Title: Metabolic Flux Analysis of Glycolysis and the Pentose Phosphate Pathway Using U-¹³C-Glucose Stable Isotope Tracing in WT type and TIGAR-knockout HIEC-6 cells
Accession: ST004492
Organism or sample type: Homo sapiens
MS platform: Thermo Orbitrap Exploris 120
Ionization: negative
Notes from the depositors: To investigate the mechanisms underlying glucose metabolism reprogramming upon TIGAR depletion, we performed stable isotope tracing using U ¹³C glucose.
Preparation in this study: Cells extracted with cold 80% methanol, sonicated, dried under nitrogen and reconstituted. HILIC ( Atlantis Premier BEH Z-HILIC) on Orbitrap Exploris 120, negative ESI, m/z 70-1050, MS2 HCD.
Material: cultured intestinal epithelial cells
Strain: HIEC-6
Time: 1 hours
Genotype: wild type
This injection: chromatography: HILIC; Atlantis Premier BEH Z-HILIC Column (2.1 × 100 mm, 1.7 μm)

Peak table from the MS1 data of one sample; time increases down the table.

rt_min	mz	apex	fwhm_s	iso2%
6.27	527.9704	1.6e6	5	5
6.27	516.9731	6.1e5	3	-
6.27	410.9140	4.8e5	3	-
6.27	545.4327	4.6e5	4	-
6.27	562.4072	4.5e5	5	-
6.27	534.4475	4.2e5	3	-
6.27	511.0052	3.7e5	4	-
6.27	583.8901	3.5e5	7	-
6.27	798.9306	2.7e5	3	-
6.27	544.9324	2.4e5	2	-
6.27	643.9113	2.0e5	8	-
6.28	304.9791	5.0e5	26	-
6.28	625.9335	2.7e5	5	-
6.28	549.9398	2.6e5	5	-
6.28	264.4739	2.2e5	3	-
6.28	191.0197	1.2e6	2	-
6.28	256.8616	5.6e5	5	-
6.28	218.9422	3.9e5	23	-
6.28	198.8932	3.6e5	4	-
6.28	275.8722	3.5e5	6	-
6.28	609.9609	3.3e5	5	-
6.28	426.8536	2.7e5	4	-
6.28	544.9400	1.7e5	4	-
6.29	549.9525	3.0e5	6	-
6.29	545.9321	3.0e5	4	-
6.29	96.9697	1.1e6	2	-
6.29	316.7790	5.3e5	10	-
6.29	481.0003	5.3e5	11	-
6.29	357.9807	2.0e5	2	-
6.29	525.0057	1.7e5	3	-
6.30	178.8843	1.2e6	3	-
6.30	481.9978	4.9e5	5	-
6.30	482.9952	2.5e5	5	-
6.30	437.9916	1.2e6	2	4
6.30	168.9894	8.4e5	7	-
6.30	447.0626	3.2e5	4	-
6.30	346.9824	2.8e5	2	-
6.30	666.8911	2.5e5	8	-
6.30	247.0572	2.1e5	2	-
6.31	229.0466	4.4e5	3	-
6.31	360.0483	1.9e5	2	-
6.31	191.9838	3.2e5	2	-
6.32	176.8953	7.5e5	4	-
6.32	386.0333	6.6e5	2	9
6.33	96.9696	1.1e6	4	-
6.33	168.9893	8.1e5	1	-
6.33	704.8469	1.7e5	8	-
6.34	216.8580	3.1e5	2	-
6.34	136.8917	1.7e6	7	-
6.35	117.9287	1.1e6	3	-
6.35	78.9590	1.2e6	1	-
6.37	78.9590	1.1e6	4	-
6.37	176.8953	8.6e5	3	-
6.37	276.8205	3.7e5	8	-
6.37	296.8292	2.7e5	7	-
6.38	134.0472	6.1e5	2	-
6.38	388.9930	5.4e5	2	-
6.38	410.9785	4.3e5	3	-
6.38	271.0572	4.3e5	3	-
6.38	403.0085	3.6e5	2	-
6.38	99.9257	3.6e5	13	-
6.38	261.0728	2.7e5	3	-
6.38	376.0431	1.3e6	2	7
6.38	409.9810	6.0e5	2	-
6.38	411.9761	2.6e5	2	-
6.38	731.1120	2.0e5	2	-
6.38	275.0885	1.9e5	3	-
6.38	496.0021	1.9e5	3	-
6.38	402.0109	1.8e5	5	-
6.38	398.0251	4.3e5	3	-
6.38	316.8901	3.5e5	6	-
6.38	431.9628	2.0e5	3	-
6.38	284.9196	1.8e5	20	-
6.39	200.8512	2.4e5	12	-
6.39	194.9010	2.0e5	2	-
6.40	141.0169	1.0e6	4	-
6.41	610.0900	2.4e5	3	-
6.41	270.8888	1.8e5	18	-
6.43	117.9287	1.4e6	1	-
6.43	742.0683	6.3e5	3	8
6.43	620.0202	2.4e5	4	-
6.43	194.9104	2.2e5	5	-
6.43	78.9590	8.1e5	4	-
6.43	625.1604	7.9e5	3	7
6.43	134.0472	3.6e5	3	-
6.43	682.0780	3.3e5	3	17
6.43	681.0800	3.2e5	4	-
6.43	647.1424	2.1e5	4	-
6.44	158.9391	7.1e5	1	-
6.44	312.0766	2.5e5	4	-
6.44	136.8917	1.7e6	13	-
6.44	73.0295	1.9e5	2	-
6.45	96.9696	8.3e5	4	-
6.45	168.9893	7.7e5	9	-
6.47	192.9114	1.2e6	2	-
6.48	117.9287	1.4e6	6	-
6.48	96.9696	7.7e5	4	-
6.48	135.8948	6.3e5	19	-
6.48	118.9269	3.9e5	5	-
6.49	192.9114	1.3e6	4	-
6.49	114.9341	6.4e5	8	-
6.49	191.9839	3.8e5	12	-
6.49	213.9083	1.8e5	14	-
6.52	194.9012	1.7e5	6	-
6.52	168.9894	7.6e5	3	-
6.52	132.9002	2.5e5	2	-
6.52	99.9257	3.0e5	3	-
6.53	141.0169	1.3e6	11	-
6.54	191.9838	3.6e5	2	-
6.54	158.9391	6.6e5	3	-
6.54	96.9697	6.2e5	1	-
6.55	168.9893	7.7e5	3	-
6.55	214.8593	7.6e5	2	-
6.55	157.0142	4.4e5	2	-
6.55	73.0295	2.4e5	6	-
6.55	191.0197	2.3e5	1	-
6.56	175.0248	5.3e5	3	-
6.56	191.9839	3.6e5	7	-
6.58	678.5548	2.4e5	5	-
6.58	689.0464	6.8e5	7	-
6.58	690.0446	5.6e5	7	-
6.58	73.0295	2.8e5	15	-
6.59	117.0194	2.3e5	6	-
6.59	194.9009	1.7e5	1	-
6.59	78.9590	8.6e5	4	-
6.59	554.1232	8.2e5	3	9
6.59	691.0417	4.1e5	6	-
6.59	668.5628	3.0e5	4	-
6.59	662.0855	2.5e5	4	-
6.59	604.4706	1.7e5	4	-
6.60	334.0260	7.7e5	4	-
6.60	650.0946	3.0e5	4	-
6.60	679.0542	2.2e5	5	-
6.60	361.9962	6.7e5	4	17
6.60	178.8842	3.4e5	2	-
6.60	599.8998	3.1e5	6	-
6.60	194.9009	2.3e5	1	-
6.60	192.0231	2.3e5	4	-
6.60	112.0517	2.3e5	24	-
6.60	882.0890	2.1e5	2	-
6.60	484.9659	1.8e5	4	-
6.60	656.1121	1.8e5	5	-
6.60	273.0921	1.8e5	4	-
6.61	158.9391	1.6e6	7	-
6.61	306.0766	1.0e6	4	-
6.61	203.0866	6.4e5	6	-
6.61	128.0353	6.2e5	5	-
6.61	133.0143	4.5e5	7	-
6.61	201.0709	3.5e5	5	-
6.61	114.9493	2.7e5	6	-
6.61	173.0091	2.2e5	4	-
6.61	268.9368	2.0e5	5	-
6.61	143.0462	1.8e5	4	-
6.61	539.8788	1.2e6	6	-
6.61	362.9939	9.1e5	4	-
6.61	306.0667	7.9e5	3	-
6.61	338.0487	7.4e5	3	9
6.61	111.0200	3.7e5	7	-
6.61	254.0783	3.5e5	3	-
6.61	564.9518	3.4e5	5	-
6.61	603.4717	2.4e5	5	-
6.61	296.0634	2.4e5	3	-
6.61	306.0572	1.8e5	3	-
6.62	333.0286	1.8e6	4	-
6.62	272.0888	1.7e6	3	-
6.62	111.0088	1.3e6	4	-
6.62	274.8722	7.0e5	4	-
6.62	655.1088	6.8e5	6	-
6.62	504.9432	4.0e5	6	-
6.62	269.4357	3.6e5	5	-
6.62	649.1013	2.8e5	5	-
6.62	74.1187	2.6e5	4	-
6.62	363.9916	2.5e5	4	-
6.62	427.8515	2.4e5	5	-
6.62	335.0243	2.2e5	4	-
6.62	650.5963	1.9e5	4	-
6.62	74.2296	1.8e5	5	-
6.62	881.5882	1.7e5	3	-
6.62	575.5123	1.7e5	3	-
6.62	402.9949	7.1e5	4	-
6.62	275.0174	4.4e5	5	-
6.62	197.8950	4.3e5	5	-
6.62	631.0591	2.7e5	3	-
6.62	380.9627	2.5e5	4	-
6.62	487.9779	2.2e5	5	-
6.62	677.0904	1.8e5	7	-
6.62	538.0218	1.7e5	4	-
6.62	483.9648	4.5e5	4	-
6.62	667.5641	2.8e5	5	-
6.62	661.0866	2.1e5	4	-
6.63	201.0255	4.4e5	8	-
6.63	538.8811	2.8e5	7	-
6.63	159.9392	2.2e5	7	-
6.63	459.9123	2.1e5	6	-
6.63	586.5033	1.9e5	5	-
6.63	374.9426	1.7e5	4	-
6.63	168.9893	7.9e5	3	-
6.63	281.0375	7.2e5	4	-
6.64	78.9590	1.1e6	5	-
6.64	442.0171	4.8e5	5	-
